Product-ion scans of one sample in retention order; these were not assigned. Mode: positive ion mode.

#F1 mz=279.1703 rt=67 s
m/z (Th)  Abundance
117.1282  216
122.1155  260
123.1082  493
140.0529  61
145.1154  128
147.0219  194
149.1447  137
149.9279  108
151.1781  152
161.1783  150
161.9594  102
177.2095  115
180.1059  409
191.0516  54
201.0532  152
206.9799  121
219.0317  999
220.0835  128
231.1471  117
231.9714  159
232.9284  147
235.0456  429
236.1705  403
236.8653  95
238.8898  303
243.0844  161
245.2747  259
251.0220  128
251.9904  355
258.7402  82
259.0243  219
259.9531  351
260.9471  573
261.1622  53
262.1811  97
262.8752  370

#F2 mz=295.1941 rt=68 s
m/z (Th)  Abundance
113.1036  78
137.1469  359
153.0531  123
155.9271  96
174.0530  173
179.1467  102
193.0847  143
193.9278  135
211.1151  198
212.0217  68
216.9592  60
218.2090  99
222.0532  247
223.0547  165
224.0565  151
225.2714  186
231.9279  213
239.1938  999
241.1686  279
248.0463  64
249.1216  315
252.1779  59
253.1113  838
264.1470  111
265.8970  59
267.1783  150
271.7842  132
272.7739  110
276.0484  84
276.7722  103
277.1818  701
278.1646  158
279.1201  349
279.3080  236
279.9905  184
285.2092  60

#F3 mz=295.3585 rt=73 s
m/z (Th)  Abundance
127.0215  184
135.0843  308
138.0525  179
142.8712  549
150.9904  340
161.1471  216
167.1401  459
175.1046  393
177.0531  258
191.0218  260
195.0278  138
205.2093  220
210.0939  503
211.2093  591
213.1472  145
224.1156  120
232.0843  172
235.9907  115
237.2719  186
238.0530  301
239.1040  999
242.0215  187
243.0220  512
249.0531  345
251.9593  216
253.2044  526
267.1768  208
268.0845  157
272.7091  147
276.1167  447
276.8968  325
277.2172  269
278.0733  448
278.2871  113
283.1155  155
285.2722  147

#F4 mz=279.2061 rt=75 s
m/z (Th)  Abundance
105.0732  112
123.0837  126
135.0689  274
136.1155  113
141.1140  166
147.0475  59
149.1057  126
163.1562  400
173.0839  159
176.9937  129
178.0845  152
180.0590  415
187.0534  166
190.0523  56
193.1147  72
195.0843  71
200.9129  189
201.9650  297
219.0624  437
220.0975  415
228.1734  92
233.9297  140
234.9344  140
236.8342  104
237.8969  129
238.8667  161
245.0599  306
245.2137  194
259.2094  399
260.1665  153
260.7404  75
261.0076  555
262.0532  134
263.2292  999
263.9593  116

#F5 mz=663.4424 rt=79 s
m/z (Th)  Abundance
407.9283  31
495.2562  240
550.6262  43
551.2858  606
551.5347  67
551.8658  62
552.2621  275
556.7096  55
583.9912  49
600.1425  47
600.8031  32
603.2732  35
607.2998  999
607.6765  34
608.2726  491
609.2850  78
613.8432  40
614.6154  36
615.5916  41
616.0394  70
617.1638  67
617.9921  80
627.3353  30
632.6357  53
635.4959  37
636.5545  61
637.2604  46
638.7802  68
640.6156  37
643.7837  71
647.2640  103
651.6468  33
654.7104  36
655.3346  46
659.4610  52

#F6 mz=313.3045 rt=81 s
m/z (Th)  Abundance
138.0843  181
177.0530  168
199.1158  352
201.0218  214
206.1911  392
216.9904  211
231.9907  186
239.0834  281
247.7717  219
249.9905  239
252.0531  238
252.9125  724
253.8836  307
255.3038  218
257.2241  999
261.8964  139
267.9904  224
281.1511  104
283.8650  95
284.8967  147
290.1254  296
291.7408  202
294.0099  358
294.9635  515
295.1765  269
295.9691  561
296.2966  740
296.9619  96
297.2160  120

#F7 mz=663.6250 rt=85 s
m/z (Th)  Abundance
334.0291  60
335.0110  48
452.0716  45
495.2252  235
496.1996  53
522.8592  41
551.2418  656
552.2613  388
553.3156  76
587.1405  53
589.0761  45
590.2720  61
601.7407  47
602.8254  39
606.7111  37
607.2778  999
608.2705  510
608.7639  59
609.3366  64
618.8887  41
619.7363  39
624.8657  48
628.0546  43
631.9432  49
632.7729  60
633.1492  54
639.9316  57
641.3264  40
645.1970  48
645.8395  36
646.1157  40
646.8587  90
647.1057  84
647.4243  56
653.3871  82
656.0221  42

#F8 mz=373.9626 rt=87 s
m/z (Th)  Abundance
133.1420  55
163.1468  41
170.9590  60
175.0806  182
188.1471  44
197.9906  70
200.1210  122
203.2451  39
212.1154  45
219.0217  49
231.1838  93
276.1906  95
286.8973  70
290.0852  39
296.9280  40
313.1021  273
314.1373  81
315.1846  50
328.0884  113
336.1793  58
344.7406  47
346.0873  352
346.2987  103
347.1669  109
348.3398  70
353.1469  59
354.0275  68
354.2101  86
354.8829  91
355.2084  206
356.1260  999
356.9285  116
357.3146  128
359.9615  38
370.7453  44
372.1458  71

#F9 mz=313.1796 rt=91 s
m/z (Th)  Abundance
109.0524  165
121.1150  327
136.1781  140
145.0844  150
162.0527  145
165.1177  314
177.1462  168
200.9592  165
219.0217  141
220.8653  124
237.7720  149
252.8964  155
253.0891  259
254.0308  311
254.1785  133
257.2426  202
267.1155  380
267.9593  264
269.0761  223
274.2684  189
279.1787  241
284.0222  146
285.8966  183
288.9901  114
289.7648  236
293.9800  381
294.6784  193
295.1549  999
295.9914  381
296.2465  371
297.0399  625
298.9906  155

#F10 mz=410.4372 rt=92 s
m/z (Th)  Abundance
162.0534  192
188.1791  145
190.1078  744
191.1188  104
211.0845  177
229.1156  212
240.0843  280
271.0880  206
283.1115  999
283.2912  151
284.2269  275
286.1592  199
289.0020  300
300.0531  136
322.1497  134
323.2689  138
325.1470  102
327.2406  161
336.1494  165
348.0530  128
349.1467  115
358.9594  118
369.8666  106
378.1469  152
382.7745  162
383.3069  125
388.9116  161
389.3505  283
389.7145  172
390.1486  120
391.8917  236
392.2122  349
393.1797  262
394.0241  115
398.4106  140
399.4592  108

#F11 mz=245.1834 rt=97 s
m/z (Th)  Abundance
103.0923  225
107.1333  255
115.9292  36
120.1564  999
121.1417  174
130.9539  206
144.0534  97
161.1155  154
163.0850  124
167.9273  195
173.0600  341
173.9264  69
181.1485  465
184.8346  159
187.1863  157
189.1158  167
199.2292  440
200.0528  105
202.9907  244
204.9573  57
217.1118  922
218.1449  63
221.7982  38
222.2716  162
222.8286  205
222.9323  60
223.8300  31
225.9738  977
227.0531  150
228.0531  685
243.2705  49

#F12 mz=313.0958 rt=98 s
m/z (Th)  Abundance
109.1108  288
109.9909  283
123.1249  999
138.0035  333
165.1154  281
167.0844  345
183.1779  185
186.9902  259
198.0219  480
205.0839  372
219.2720  359
223.8651  342
233.8360  237
250.9279  521
251.9040  217
253.8961  207
257.0843  573
269.9901  225
276.2738  230
279.2718  181
280.8340  258
284.3451  450
285.1390  673
287.1471  370
292.1821  240
294.1183  282
295.0668  495
295.2738  235
296.0604  929
297.1611  417
302.2408  234
303.7720  190
310.8036  198

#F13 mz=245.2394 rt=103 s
m/z (Th)  Abundance
116.0807  203
120.0928  999
123.0220  171
131.0793  46
132.1472  62
146.1079  74
172.0845  95
172.8970  144
174.9853  56
184.0222  88
186.1155  136
186.9608  320
188.2404  75
189.1794  132
196.9902  78
199.1760  67
199.9510  126
216.0529  153
217.0547  834
218.2726  226
223.8967  32
225.9280  154
227.1060  276
227.9319  414
228.1981  101
228.9163  140
237.1460  50
241.8346  84

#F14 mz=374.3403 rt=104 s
m/z (Th)  Abundance
171.0515  61
175.0843  129
176.9970  166
184.1865  377
185.9593  116
199.9804  210
212.0530  92
217.0880  58
251.1985  100
253.0531  66
264.9300  78
271.8668  254
274.9734  74
298.8967  58
301.2092  78
304.9282  73
312.0218  67
313.0594  465
313.2449  122
316.1152  59
326.8343  57
329.0145  116
333.1616  66
333.8303  96
334.8970  60
342.1159  136
343.1159  55
344.8571  57
346.1790  486
354.2147  68
355.0439  161
356.1304  999
357.1046  168
357.3049  95
358.1724  135
372.2480  73

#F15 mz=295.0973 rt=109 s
m/z (Th)  Abundance
125.1465  156
143.0218  74
169.1542  603
173.0777  68
177.1783  100
180.9278  140
190.8655  81
211.1893  385
216.0224  64
220.9911  165
223.0158  111
223.1516  90
238.1467  85
239.1160  299
241.2688  236
248.1119  97
253.0964  310
253.2936  83
259.1145  65
266.1008  256
267.1641  204
271.7099  232
273.7696  151
274.9909  371
276.1432  522
277.1935  999
277.9289  129
278.2035  361
278.8968  121
279.2010  64
280.9287  83

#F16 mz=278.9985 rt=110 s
m/z (Th)  Abundance
121.1290  221
137.1704  132
145.0531  287
149.1459  242
153.0296  179
159.0842  112
161.1423  226
163.0840  235
174.1775  165
179.2095  129
180.0604  556
189.2090  104
191.0530  313
202.1155  265
214.9212  116
219.0600  999
230.0132  272
235.1160  235
236.9397  127
243.2093  303
244.0524  236
245.1807  380
248.1469  183
249.8966  138
256.8655  180
257.9591  149
259.1058  161
260.7090  142
260.9939  279
261.2862  324
261.8810  282
262.1987  200
263.1620  200
264.0132  596
274.7408  107
275.8037  122

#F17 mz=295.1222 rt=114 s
m/z (Th)  Abundance
136.9507  254
137.1317  164
149.1467  188
150.9928  405
155.0219  470
165.1580  283
187.0842  268
189.1471  272
195.1469  297
211.0779  625
217.9281  137
219.9904  128
221.2096  300
222.8340  159
223.1404  999
231.1278  239
239.0746  216
248.9432  527
253.1170  357
254.2100  509
259.2678  671
261.2035  598
265.9431  469
266.9906  281
268.1656  205
271.7159  479
274.9616  310
275.8929  214
276.2108  522
277.1815  720
277.7714  203
278.2161  545
279.1469  847
286.9595  288

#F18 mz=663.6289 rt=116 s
m/z (Th)  Abundance
213.9919  41
334.2406  41
341.6821  39
404.0874  42
451.9341  48
477.8033  41
492.5570  55
495.0584  114
496.1802  90
539.9285  37
545.3063  45
551.2539  595
551.5374  74
552.2721  214
552.7856  41
577.6783  67
605.0848  75
605.3423  58
607.3026  999
608.3150  452
609.2317  102
609.8967  67
615.1466  44
617.0213  44
617.7677  52
621.0532  56
622.8961  81
623.5845  42
624.1205  48
626.1000  62
639.3381  56
639.4653  42
643.9112  100
645.0983  113
646.4712  39
653.6468  38

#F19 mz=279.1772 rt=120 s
m/z (Th)  Abundance
115.1468  270
119.0845  447
122.0912  165
137.0520  262
138.0842  173
144.9588  135
148.9750  505
158.9908  189
161.0305  412
165.1387  691
167.0524  478
179.1157  229
180.1629  346
202.0839  264
207.1153  198
210.2411  776
217.0842  265
219.1192  722
223.9595  436
231.1783  143
232.1785  270
233.1319  304
234.9011  472
235.1186  999
239.9588  190
243.1466  261
245.0693  370
252.8970  158
256.0539  177
260.7714  214
261.2095  220
262.1373  268
263.0500  330
263.2074  187
264.0515  138
266.8523  284

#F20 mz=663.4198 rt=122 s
m/z (Th)  Abundance
274.9281  40
318.0294  33
334.9617  46
380.2087  34
449.9596  32
495.1650  115
496.1819  66
551.2177  460
552.2654  181
553.3596  32
585.5571  74
586.5530  36
588.6469  32
598.0238  36
607.2668  999
607.5946  73
608.2666  375
609.6924  55
610.2717  39
617.0218  92
618.0670  41
618.9597  36
621.0901  39
625.6871  49
638.9001  41
640.4203  62
640.8969  70
643.8856  75
644.9679  53
645.9016  49
646.6070  43
647.3102  146
649.5263  31
654.3345  30

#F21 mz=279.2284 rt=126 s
m/z (Th)  Abundance
119.1155  368
120.0842  311
121.0835  180
122.0530  112
123.1466  149
133.0836  186
135.0532  139
137.0220  102
145.0843  245
149.0185  676
152.9911  122
168.0845  265
180.0182  547
187.0520  131
195.0533  278
209.1467  231
218.8353  685
219.0977  999
220.0282  423
235.0115  341
236.0000  87
237.2089  152
237.9458  271
243.1465  128
244.1449  107
245.1139  86
246.9906  300
250.0547  223
255.7734  268
258.1165  369
259.9775  943
261.2411  266
261.9309  495
263.1428  662
263.9593  319
264.9903  120

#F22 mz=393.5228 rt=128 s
m/z (Th)  Abundance
171.9906  187
199.0559  293
211.0843  133
212.0533  130
227.1223  102
241.0888  155
248.9595  129
253.2682  148
267.2875  129
268.1892  999
269.1450  407
280.0421  171
291.1519  112
295.1465  267
302.1155  133
319.9572  104
321.2094  118
324.2407  120
334.1556  172
335.1210  504
336.2064  153
348.8907  135
350.0124  261
350.6514  197
352.1596  465
364.0150  101
370.4588  146
372.7603  226
374.1279  659
375.2909  163
375.9477  210
376.3860  227
377.0902  171
378.0475  141
384.9592  113
391.8386  415

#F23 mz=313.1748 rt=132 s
m/z (Th)  Abundance
111.1152  608
113.0940  371
121.0210  279
132.1447  363
137.1781  344
139.0579  496
151.1780  277
161.1156  431
164.0218  702
178.1146  242
195.9592  211
212.0213  329
223.1782  601
230.9617  326
238.9070  854
251.9589  193
257.2118  700
265.7718  366
266.9278  274
267.1524  389
268.9578  290
269.8972  246
275.9597  198
283.8021  318
284.3128  205
285.0220  336
287.2486  739
289.0836  339
292.8964  184
293.0877  421
295.1890  623
296.0064  999
298.8645  327
299.8341  425
304.7407  532
309.8654  348

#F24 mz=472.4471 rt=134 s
m/z (Th)  Abundance
189.9606  203
220.9280  221
233.9423  490
254.0927  202
262.0133  235
268.7109  245
268.9654  242
307.9282  193
310.1884  980
311.1802  489
312.9596  199
338.0662  278
381.9776  264
384.0217  319
389.0844  216
398.0727  220
399.9286  273
415.0566  403
417.2723  300
419.1781  203
426.1458  420
430.3371  274
431.3192  305
431.8650  201
440.0221  272
443.2256  327
443.8943  387
444.2112  705
445.1944  999
446.2451  471
449.0828  440
452.3655  316
454.1989  312
456.1066  410
460.4286  228
469.0845  310

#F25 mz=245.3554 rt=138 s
m/z (Th)  Abundance
103.0528  127
120.1237  964
121.0816  72
129.0520  108
132.0833  141
138.0838  47
138.9443  135
143.0841  240
144.0545  213
151.9285  109
161.1781  219
163.0838  103
173.0244  256
184.0828  59
185.2093  294
188.8034  320
193.8969  281
198.8032  171
200.1415  437
202.2414  80
203.1453  63
203.8985  72
215.1099  544
217.1132  999
221.9905  183
223.9060  71
226.1040  321
227.0352  364
227.8651  213
228.0919  168
230.8959  40

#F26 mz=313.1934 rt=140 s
m/z (Th)  Abundance
111.1465  731
133.1781  292
137.0271  336
138.0216  415
139.0717  523
143.1499  543
172.0841  552
183.1462  307
193.8656  355
202.1136  248
220.9841  984
227.8660  274
229.9906  535
234.2118  602
239.0845  407
252.9876  551
253.2514  274
253.9910  306
254.2187  280
266.0843  423
267.1083  411
269.0035  999
272.2425  250
273.8655  721
277.1157  341
279.2719  877
281.8971  251
283.9882  596
284.8844  264
286.0836  880
290.0523  275
290.8652  337
294.0536  322
295.9594  755
296.9772  466
302.9594  820

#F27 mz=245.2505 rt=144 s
m/z (Th)  Abundance
120.0866  833
125.0471  644
131.0744  69
138.1487  40
144.0421  187
153.0528  112
157.1107  46
158.8612  49
172.8322  92
174.9900  241
179.0554  256
182.2093  351
186.1920  423
186.9055  243
186.9688  63
187.2317  48
188.0530  181
195.8955  106
198.1772  199
200.0747  216
201.2407  125
204.0219  413
215.1748  295
216.1156  174
217.0691  999
221.9288  68
223.0536  106
224.9280  372
226.0547  273

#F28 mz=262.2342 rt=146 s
m/z (Th)  Abundance
119.1028  130
136.0001  278
144.8343  170
154.1146  66
157.9869  166
175.2092  146
175.9521  180
177.8363  133
178.0284  92
189.2094  71
189.8415  336
195.8973  119
199.2139  90
203.9817  731
205.8654  180
206.9416  95
216.1094  287
217.2407  97
217.9236  546
218.8972  81
220.1289  205
221.9467  212
232.9280  126
233.9597  931
234.9855  999
235.7718  124
235.9644  140
236.9945  111
237.2153  121
238.2299  292
238.7716  128
241.8767  305
243.0206  442
243.8778  153
245.1474  222
246.0045  205

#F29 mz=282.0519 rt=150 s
m/z (Th)  Abundance
107.0907  64
135.1048  124
137.0831  72
139.1594  87
148.9983  200
150.1170  51
151.1046  103
156.8657  48
162.8966  132
163.1314  66
165.0873  167
177.0553  48
186.9277  53
193.0861  54
219.1236  224
219.8963  52
223.1347  137
234.8730  75
238.1781  59
239.0656  85
240.0801  147
242.1156  104
242.8027  52
245.2022  289
247.2212  994
248.1748  347
249.0911  73
255.8031  47
261.1479  78
262.1755  164
263.1404  96
263.9877  93
264.1747  86
265.2290  999
266.2554  130
280.0574  102

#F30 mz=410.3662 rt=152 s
m/z (Th)  Abundance
162.0832  279
190.0620  999
192.1207  161
198.9278  196
231.8968  184
233.0023  230
236.9594  190
267.1118  285
269.1973  178
283.2235  678
288.6821  151
288.8391  253
289.1502  707
290.0865  283
290.8111  153
298.8031  227
310.0824  160
312.2725  213
313.0220  213
313.8658  180
325.1368  323
334.1175  173
347.0821  216
349.0749  185
363.1387  152
381.7560  212
384.7096  155
388.3365  164
389.6752  177
391.3661  185
392.0895  421
393.0273  549
393.4084  168
393.9345  188
396.2096  357
403.4311  199

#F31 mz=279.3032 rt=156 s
m/z (Th)  Abundance
148.9595  125
153.0529  74
159.8971  64
171.0529  98
176.1467  103
176.8066  252
180.1185  156
187.9905  160
194.1472  198
195.1579  313
200.9858  329
208.0486  234
218.9954  999
219.1422  310
221.9899  85
224.2096  200
224.9905  219
232.1159  142
232.9363  136
233.0906  99
234.9621  381
236.1826  87
238.8347  72
241.9988  261
243.1822  66
243.9413  67
247.9608  241
250.2114  134
252.7407  165
252.9996  290
253.9418  128
260.9584  209
261.2033  108
261.8552  231
263.1759  771
273.0538  186

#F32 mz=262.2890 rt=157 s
m/z (Th)  Abundance
105.0897  63
123.1196  149
130.0786  115
157.9921  881
161.0828  66
171.8489  101
175.9732  613
176.9210  256
181.0220  151
189.8942  137
193.9024  78
195.0231  64
195.7718  79
201.2005  75
203.1997  77
203.9186  602
204.9393  119
212.0530  174
215.1128  229
217.9554  444
219.1468  77
221.8820  227
222.7874  90
226.2691  108
232.1163  115
232.9937  223
233.9463  999
234.2921  87
234.9533  301
240.9908  83
241.8261  264
242.9965  164
243.8351  143
244.1087  123
245.0906  126
249.2722  112

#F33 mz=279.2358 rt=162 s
m/z (Th)  Abundance
146.9903  90
163.0770  283
174.9662  74
179.8037  134
180.0598  114
180.8352  280
189.1702  129
192.1155  152
193.8969  82
201.0183  144
206.0217  211
216.8657  230
217.1855  96
219.0948  999
219.8891  153
220.9438  131
223.0156  143
224.2764  117
225.1181  91
231.9308  114
232.9281  107
234.0049  229
234.9238  525
244.1154  130
245.2479  753
249.1985  111
250.1470  171
251.0534  192
258.8661  93
259.2723  94
259.7957  111
260.9111  364
261.1133  469
261.7712  179
263.0731  163
275.3319  112

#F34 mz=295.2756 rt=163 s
m/z (Th)  Abundance
113.1453  152
132.9904  409
135.0846  122
137.0843  138
143.0534  175
162.8968  281
164.0219  154
189.9595  220
197.0218  297
210.9282  323
211.1265  158
218.0213  159
223.2576  262
233.0516  130
237.0321  123
239.1349  999
240.0922  126
241.1465  146
247.9906  251
249.0376  467
249.9083  312
251.1532  204
251.9680  176
253.1468  432
258.8655  175
259.0575  220
267.1662  333
267.8968  167
271.7614  183
274.9591  145
276.0422  147
276.8712  135
277.1375  732
277.9907  125
278.2131  283
281.8966  219

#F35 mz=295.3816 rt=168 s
m/z (Th)  Abundance
126.0524  151
127.0204  124
159.0598  205
191.0534  138
193.1468  236
196.1149  135
197.1465  219
205.8971  395
211.0937  527
211.2326  435
218.9909  491
223.0590  146
227.1774  145
238.7737  163
239.0981  999
241.0630  626
243.0530  441
248.8342  204
249.9008  648
251.0217  277
254.1116  200
256.2717  161
259.9906  367
265.1098  415
265.9506  779
267.0850  443
267.8343  416
270.7449  259
273.1476  159
276.0253  426
277.1110  359
277.3060  615
278.0057  156
279.0219  248
279.3071  291
279.8657  248

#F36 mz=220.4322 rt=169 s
m/z (Th)  Abundance
121.0529  412
137.1782  946
145.0119  52
161.0152  95
162.9906  421
175.1111  111
178.0794  141
192.2348  90
195.9858  97
199.9904  449
201.1154  347
202.1077  279
202.2434  240
203.8787  999
205.8968  873

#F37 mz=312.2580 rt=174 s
m/z (Th)  Abundance
117.1107  83
145.0753  580
146.1381  31
176.0772  63
177.0273  999
178.0270  134
188.0205  312
206.0997  34
274.3342  32
282.9708  31
285.1807  48
292.9841  51
295.1348  49

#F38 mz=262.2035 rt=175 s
m/z (Th)  Abundance
105.1099  63
145.0217  78
157.9081  971
161.1800  111
171.8684  91
175.8907  376
176.1456  59
178.8664  85
181.0846  73
187.8363  71
189.9427  304
193.9276  72
198.9280  60
199.8345  144
203.9111  820
215.9657  115
216.9275  91
217.2608  78
217.9395  999
218.8052  175
220.1508  141
222.0773  109
223.1061  168
231.8551  269
232.9315  143
233.9464  536
234.9320  459
235.1051  71
235.7568  110
236.8361  70
242.9713  170
243.8849  170
245.0062  87
245.1944  109
247.0544  75
253.8658  117

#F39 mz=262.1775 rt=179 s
m/z (Th)  Abundance
130.0066  66
136.0527  95
145.1156  82
148.9916  225
154.0843  100
157.9210  721
170.0174  83
171.9271  85
175.9214  517
176.9326  124
183.0693  70
185.9496  102
186.8765  85
187.9758  117
189.2451  65
189.8882  379
193.9024  115
203.9035  999
204.8366  145
207.0224  104
216.9494  192
217.9214  743
218.8350  127
220.9223  169
222.0927  124
224.2299  289
233.9483  599
234.0771  85
234.9242  510
236.0832  128
237.9299  148
239.9466  116
243.9849  125
245.0868  207
246.9904  73
247.2536  97

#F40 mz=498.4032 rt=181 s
m/z (Th)  Abundance
198.0218  179
207.0530  207
233.9525  472
280.0844  150
315.3138  171
334.1470  289
335.0560  477
335.3019  213
336.0797  999
337.1150  370
338.0954  846
339.9445  226
359.3972  207
368.9479  234
370.9852  142
394.9355  137
409.1480  136
422.8599  183
423.2369  190
434.0192  197
437.0630  161
450.9388  236
452.0574  253
452.8741  176
454.1785  216
464.9633  206
469.2237  206
469.8507  346
470.2067  728
471.2002  290
472.2323  782
479.0891  315
479.2960  250
479.9041  284
480.8570  316
484.3029  163

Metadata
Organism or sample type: Fungi
Acquired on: amaZon X
Preparation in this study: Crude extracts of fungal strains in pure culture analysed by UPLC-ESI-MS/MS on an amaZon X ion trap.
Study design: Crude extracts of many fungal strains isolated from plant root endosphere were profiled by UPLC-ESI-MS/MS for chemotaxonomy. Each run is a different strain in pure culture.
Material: crude extract of pure fungal culture
Setting: root endosphere isolate
Method: UPLC-ESI-MS/MS, amaZon X
Data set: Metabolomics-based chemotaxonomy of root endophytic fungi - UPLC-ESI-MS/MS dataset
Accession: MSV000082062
